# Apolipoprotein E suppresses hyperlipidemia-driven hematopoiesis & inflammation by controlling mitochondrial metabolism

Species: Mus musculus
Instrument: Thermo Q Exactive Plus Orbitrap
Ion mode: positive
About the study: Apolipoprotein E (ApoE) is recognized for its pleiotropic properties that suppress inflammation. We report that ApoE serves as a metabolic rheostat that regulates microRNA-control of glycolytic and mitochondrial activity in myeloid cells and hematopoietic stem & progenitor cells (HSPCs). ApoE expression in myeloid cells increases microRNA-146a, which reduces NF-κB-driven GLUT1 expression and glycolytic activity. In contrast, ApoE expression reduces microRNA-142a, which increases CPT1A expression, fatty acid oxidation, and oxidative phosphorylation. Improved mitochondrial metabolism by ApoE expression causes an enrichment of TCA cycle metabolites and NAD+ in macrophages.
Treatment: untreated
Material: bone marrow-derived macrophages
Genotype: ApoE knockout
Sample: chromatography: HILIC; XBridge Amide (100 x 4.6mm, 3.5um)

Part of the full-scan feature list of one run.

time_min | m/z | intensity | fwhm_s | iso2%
8.46 | 186.123 | 6.8e4 | 7 | -
8.46 | 111.067 | 6.5e4 | 24 | -
8.46 | 180.086 | 6.5e4 | 24 | -
8.46 | 80.049 | 6.3e4 | 25 | -
8.46 | 203.053 | 6.2e4 | 14 | -
8.46 | 228.196 | 6.1e4 | 12 | -
8.46 | 276.000 | 5.3e4 | 12 | -
8.49 | 123.044 | 8.1e5 | 15 | -
8.49 | 60.056 | 6.0e5 | 8 | -
8.49 | 148.097 | 5.5e5 | 19 | -
8.49 | 224.185 | 5.1e5 | 104 | -
8.49 | 242.019 | 4.8e5 | 15 | -
8.49 | 119.049 | 2.4e5 | 17 | -
8.49 | 85.028 | 1.8e5 | 12 | -
8.49 | 257.993 | 1.3e5 | 13 | -
8.49 | 687.212 | 1.2e5 | 13 | -
8.49 | 295.036 | 1.1e5 | 15 | -
8.49 | 97.076 | 1.1e5 | 64 | -
8.49 | 234.027 | 1.1e5 | 15 | -
8.49 | 115.087 | 1.1e5 | 93 | -
8.49 | 121.065 | 9.6e4 | 12 | -
8.49 | 395.195 | 8.9e4 | 10 | -
8.49 | 299.977 | 8.7e4 | 12 | -
8.49 | 352.123 | 8.2e4 | 15 | -
8.49 | 129.138 | 8.0e4 | 20 | -
8.49 | 244.053 | 7.9e4 | 12 | -
8.49 | 386.123 | 7.3e4 | 13 | -
8.49 | 198.076 | 6.9e4 | 17 | -
8.49 | 392.246 | 6.4e4 | 12 | -
8.49 | 251.185 | 5.8e4 | 10 | -
8.49 | 228.232 | 5.6e4 | 32 | -
8.49 | 164.070 | 5.4e4 | 13 | -
8.52 | 204.115 | 1.1e6 | 12 | -
8.52 | 242.079 | 7.9e5 | 15 | -
8.52 | 60.045 | 6.7e5 | 103 | -
8.52 | 205.121 | 5.3e5 | 12 | -
8.52 | 204.110 | 4.4e5 | 13 | -
8.52 | 182.074 | 3.6e5 | 15 | -
8.52 | 481.211 | 1.8e5 | 10 | -
8.52 | 204.092 | 1.6e5 | 8 | -
